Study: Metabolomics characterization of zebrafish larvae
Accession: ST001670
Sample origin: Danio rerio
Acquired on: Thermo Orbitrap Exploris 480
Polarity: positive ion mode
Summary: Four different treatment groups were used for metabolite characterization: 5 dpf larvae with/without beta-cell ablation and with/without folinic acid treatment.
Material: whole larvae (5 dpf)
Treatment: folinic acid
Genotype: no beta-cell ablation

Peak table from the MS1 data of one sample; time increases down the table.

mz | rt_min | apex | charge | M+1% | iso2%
364.342 | 2.70 | 4.2e5 | 1 | 20 | -
388.227 | 2.70 | 2.5e5 | - | - | -
92.950 | 2.70 | 1.9e5 | - | - | -
852.560 | 2.70 | 1.9e5 | - | - | -
288.180 | 2.70 | 1.5e5 | - | - | -
285.199 | 2.70 | 1.5e5 | - | - | -
540.199 | 2.70 | 1.5e5 | - | - | -
133.076 | 2.70 | 1.3e5 | - | - | -
240.144 | 2.70 | 1.3e5 | - | - | -
266.173 | 2.70 | 1.3e5 | - | - | -
682.541 | 2.70 | 1.2e5 | - | - | -
452.395 | 2.70 | 1.1e5 | - | - | -
416.253 | 2.70 | 1.1e5 | - | - | -
353.187 | 2.70 | 1.0e5 | - | - | -
112.051 | 2.70 | 9.6e4 | - | - | -
303.289 | 2.70 | 7.5e4 | - | - | -
227.164 | 2.70 | 7.4e4 | - | - | -
866.620 | 2.70 | 7.3e4 | - | - | -
169.043 | 2.71 | 6.1e5 | - | - | -
386.117 | 2.71 | 5.8e5 | 1 | 21 | -
815.636 | 2.71 | 4.9e5 | - | - | -
319.140 | 2.71 | 4.9e5 | 1 | 15 | -
651.535 | 2.71 | 4.2e5 | 1 | 67 | -
198.185 | 2.71 | 4.2e5 | - | - | -
87.625 | 2.71 | 3.7e5 | - | - | -
806.694 | 2.71 | 3.5e5 | - | - | -
817.651 | 2.71 | 3.5e5 | 1 | 32 | -
766.561 | 2.71 | 3.0e5 | - | - | -
347.316 | 2.71 | 2.8e5 | - | - | -
862.632 | 2.71 | 2.6e5 | - | - | -
577.519 | 2.71 | 2.6e5 | 1 | 54 | -
211.133 | 2.71 | 2.5e5 | - | - | -
805.690 | 2.71 | 2.4e5 | - | - | -
191.081 | 2.71 | 2.3e5 | - | - | -
284.170 | 2.71 | 2.1e5 | - | - | -
400.291 | 2.71 | 1.9e5 | - | - | -
408.368 | 2.71 | 1.8e5 | 1 | 30 | -
764.607 | 2.71 | 1.7e5 | - | - | -
314.179 | 2.71 | 1.6e5 | - | - | -
328.197 | 2.71 | 1.6e5 | - | - | -
210.185 | 2.71 | 1.6e5 | - | - | -
789.661 | 2.71 | 1.5e5 | - | - | -
330.192 | 2.71 | 1.5e5 | - | - | -
87.736 | 2.71 | 1.4e5 | - | - | -
180.174 | 2.71 | 1.4e5 | - | - | -
613.640 | 2.71 | 1.4e5 | - | - | -
526.244 | 2.71 | 1.4e5 | - | - | -
338.163 | 2.71 | 1.3e5 | - | - | -
235.133 | 2.71 | 1.2e5 | - | - | -
208.170 | 2.71 | 1.1e5 | - | - | -
344.073 | 2.71 | 1.1e5 | - | - | -
842.664 | 2.71 | 1.1e5 | 1 | 47 | -
300.117 | 2.71 | 1.1e5 | - | - | -
503.207 | 2.71 | 1.1e5 | - | - | -
775.604 | 2.71 | 1.1e5 | - | - | -
889.651 | 2.71 | 1.0e5 | - | - | -
100.287 | 2.71 | 1.0e5 | - | - | -
444.317 | 2.71 | 1.0e5 | - | - | -
372.223 | 2.71 | 1.0e5 | - | - | -
93.062 | 2.71 | 9.7e4 | - | - | -
680.481 | 2.71 | 9.5e4 | - | - | -
590.391 | 2.71 | 8.9e4 | - | - | -
376.233 | 2.71 | 8.7e4 | - | - | -
191.143 | 2.71 | 7.4e4 | - | - | -
315.181 | 2.71 | 7.4e4 | - | - | -
223.154 | 2.71 | 7.4e4 | - | - | -
834.717 | 2.71 | 7.0e4 | - | - | -
268.174 | 2.71 | 6.9e4 | - | - | -
82.053 | 2.73 | 5.3e5 | - | - | -
146.980 | 2.73 | 3.8e5 | - | - | -
329.189 | 2.73 | 3.5e5 | - | - | -
478.311 | 2.73 | 1.4e5 | - | - | -
117.102 | 2.73 | 9.0e4 | - | - | -
301.212 | 2.73 | 8.6e4 | - | - | -
274.165 | 2.73 | 8.6e4 | - | - | -
237.170 | 2.74 | 1.1e5 | - | - | -
394.099 | 2.74 | 1.1e5 | - | - | -
186.112 | 2.75 | 1.7e5 | - | - | -
294.101 | 2.75 | 1.3e5 | - | - | -
246.170 | 2.75 | 1.1e5 | - | - | -
824.540 | 2.75 | 7.7e4 | - | - | -
214.180 | 2.76 | 7.2e5 | 1 | 15 | -
193.143 | 2.76 | 5.5e5 | 1 | 11 | -
218.139 | 2.76 | 1.1e5 | - | - | -
297.036 | 2.76 | 1.1e5 | - | - | -
796.513 | 2.76 | 1.0e5 | - | - | -
201.112 | 2.76 | 8.5e4 | - | - | -
144.982 | 2.77 | 7.2e5 | - | - | -
862.519 | 2.77 | 6.0e5 | 1 | 53 | -
259.154 | 2.77 | 3.2e5 | - | - | -
750.471 | 2.77 | 3.1e5 | 1 | 49 | -
472.281 | 2.77 | 2.0e5 | - | - | -
210.170 | 2.77 | 2.0e5 | - | - | -
307.071 | 2.77 | 1.9e5 | - | - | -
294.155 | 2.77 | 1.8e5 | - | - | -
256.191 | 2.77 | 1.8e5 | - | - | -
215.128 | 2.77 | 1.8e5 | - | - | -
277.165 | 2.77 | 1.4e5 | - | - | -
294.191 | 2.77 | 1.3e5 | - | - | -
416.155 | 2.77 | 1.3e5 | - | - | -
724.455 | 2.77 | 1.2e5 | - | - | -
313.085 | 2.77 | 1.1e5 | - | - | -
397.307 | 2.77 | 9.0e4 | - | - | -
634.418 | 2.77 | 7.6e4 | - | - | -
316.212 | 2.78 | 4.5e5 | 1 | 24 | -
174.149 | 2.78 | 1.9e5 | - | - | -
305.153 | 2.78 | 1.8e5 | - | - | -
281.196 | 2.78 | 1.3e5 | - | - | -
219.113 | 2.78 | 1.3e5 | - | - | -
722.439 | 2.78 | 1.1e5 | - | - | -
184.170 | 2.78 | 1.0e5 | - | - | -
850.517 | 2.78 | 9.7e4 | 1 | 49 | -
663.769 | 2.78 | 7.0e4 | 3 | 137 | -
159.113 | 2.79 | 3.2e5 | - | - | -
342.249 | 2.79 | 1.8e5 | - | - | -
556.255 | 2.79 | 1.4e5 | - | - | -
165.091 | 2.79 | 1.1e5 | - | - | -
792.578 | 2.79 | 1.1e5 | - | - | -
190.090 | 2.79 | 8.7e4 | - | - | -
678.779 | 2.79 | 8.4e4 | - | - | -
243.123 | 2.79 | 8.3e4 | - | - | -
366.137 | 2.79 | 7.9e4 | - | - | -
333.144 | 2.79 | 7.9e4 | - | - | -
649.428 | 2.79 | 7.6e4 | - | - | -
708.422 | 2.79 | 7.1e4 | - | - | -
309.052 | 2.81 | 4.0e5 | - | - | -
366.202 | 2.81 | 3.9e5 | 1 | 19 | -
302.171 | 2.81 | 3.8e5 | - | - | -
876.537 | 2.81 | 3.1e5 | 1 | 64 | -
222.070 | 2.81 | 2.5e5 | - | - | -
260.149 | 2.81 | 2.0e5 | - | - | -
225.112 | 2.81 | 1.8e5 | - | - | -
383.291 | 2.81 | 1.8e5 | - | - | -
247.111 | 2.81 | 1.8e5 | - | - | -
448.189 | 2.81 | 1.7e5 | - | - | -
447.182 | 2.81 | 1.7e5 | - | - | -
285.222 | 2.81 | 1.7e5 | - | - | -
820.476 | 2.81 | 1.5e5 | 1 | 58 | -
245.059 | 2.81 | 1.4e5 | - | - | -
348.127 | 2.81 | 1.4e5 | - | - | -
208.133 | 2.81 | 1.3e5 | - | - | -
386.275 | 2.81 | 1.3e5 | - | - | -
693.455 | 2.81 | 1.2e5 | - | - | -
565.139 | 2.81 | 1.2e5 | - | - | -
741.481 | 2.81 | 1.2e5 | - | - | -
221.092 | 2.81 | 1.1e5 | - | - | -
552.294 | 2.81 | 1.1e5 | - | - | -
320.189 | 2.81 | 1.0e5 | - | - | -
719.467 | 2.81 | 9.9e4 | 2 | 84 | -
313.075 | 2.81 | 9.8e4 | - | - | -
325.222 | 2.81 | 9.7e4 | - | - | -
176.071 | 2.81 | 9.3e4 | - | - | -
697.455 | 2.81 | 8.1e4 | 2 | 73 | -
708.130 | 2.81 | 7.8e4 | - | - | -
363.220 | 2.81 | 7.7e4 | - | - | -
315.098 | 2.81 | 7.1e4 | - | - | -
501.359 | 2.81 | 6.9e4 | - | - | -
239.103 | 2.82 | 2.8e5 | - | - | -
296.170 | 2.82 | 2.1e5 | - | - | -
428.312 | 2.82 | 2.1e5 | - | - | -
752.486 | 2.82 | 1.4e5 | - | - | -
266.106 | 2.82 | 1.2e5 | - | - | -
297.080 | 2.82 | 1.1e5 | - | - | -
430.301 | 2.82 | 1.0e5 | - | - | -
620.364 | 2.82 | 9.1e4 | - | - | -
248.095 | 2.82 | 8.8e4 | - | - | -
675.441 | 2.82 | 8.0e4 | - | - | -
579.166 | 2.83 | 6.6e5 | 1 | 26 | -
536.253 | 2.83 | 3.1e5 | 1 | 28 | -
316.112 | 2.83 | 2.4e5 | - | - | -
272.259 | 2.83 | 2.3e5 | - | - | -
547.194 | 2.83 | 2.0e5 | - | - | -
288.219 | 2.83 | 1.9e5 | - | - | -
466.410 | 2.83 | 1.2e5 | - | - | -
207.102 | 2.83 | 1.2e5 | - | - | -
397.110 | 2.83 | 1.1e5 | - | - | -
242.175 | 2.83 | 9.9e4 | - | - | -
763.491 | 2.83 | 8.5e4 | - | - | -
299.103 | 2.84 | 7.3e5 | 1 | 21 | -
257.092 | 2.84 | 7.2e5 | 1 | 18 | -
200.164 | 2.84 | 5.0e5 | - | - | -
762.529 | 2.84 | 4.2e5 | 1 | 44 | -
298.101 | 2.84 | 4.1e5 | - | - | -
315.173 | 2.84 | 3.9e5 | - | - | -
628.538 | 2.84 | 3.5e5 | 1 | 23 | -
313.148 | 2.84 | 3.4e5 | - | - | -
324.138 | 2.84 | 3.3e5 | - | - | -
270.191 | 2.84 | 3.2e5 | - | - | -
422.384 | 2.84 | 2.9e5 | 1 | 25 | -
268.089 | 2.84 | 2.7e5 | - | - | -
759.638 | 2.84 | 2.5e5 | - | - | -
801.685 | 2.84 | 2.0e5 | 1 | 63 | -
209.138 | 2.84 | 1.9e5 | - | - | -
170.154 | 2.84 | 1.8e5 | - | - | -
245.138 | 2.84 | 1.7e5 | - | - | -
841.715 | 2.84 | 1.6e5 | 1 | 47 | -
333.173 | 2.84 | 1.6e5 | - | - | -
476.149 | 2.84 | 1.6e5 | - | - | -
428.258 | 2.84 | 1.5e5 | - | - | -
354.057 | 2.84 | 1.5e5 | - | - | -
